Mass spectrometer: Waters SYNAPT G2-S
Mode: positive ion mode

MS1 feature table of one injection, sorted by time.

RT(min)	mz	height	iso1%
12.54	510.690	3.6e2	-
12.54	599.335	3.0e2	-
12.54	926.704	2.7e2	-
12.54	815.600	2.3e2	-
12.55	888.568	5.3e2	-
12.55	299.164	2.9e2	-
12.55	853.648	2.6e2	-
12.55	170.130	4.1e2	-
12.55	615.496	3.6e2	-
12.55	772.615	2.7e2	-
12.55	787.595	2.5e2	-
12.55	473.324	2.5e2	-
12.55	400.379	2.4e2	-
12.55	437.320	2.4e2	-
12.55	177.129	2.3e2	-
12.55	327.235	2.3e2	-
12.58	603.320	3.7e2	-
12.58	927.692	3.2e2	-
12.58	630.560	2.7e2	-
12.58	583.322	2.5e2	-
12.58	419.315	3.7e2	-
12.58	954.724	5.6e2	58
12.58	301.140	3.7e2	-
12.58	277.217	2.5e2	-
12.59	1132.797	5.0e2	-
12.59	630.549	3.2e2	-
12.59	589.483	3.1e2	-
12.59	258.279	2.8e2	-
12.59	204.087	2.7e2	-
12.59	1020.372	2.6e2	-
12.59	792.566	2.9e2	-
12.59	498.401	2.4e2	-
12.60	313.275	3.0e2	-
12.60	518.198	4.5e2	-
12.60	930.749	3.3e2	-
12.60	280.265	3.3e2	-
12.60	730.931	3.2e2	-
12.60	679.482	2.3e2	-
12.60	493.389	3.3e2	-
12.60	360.363	3.2e2	-
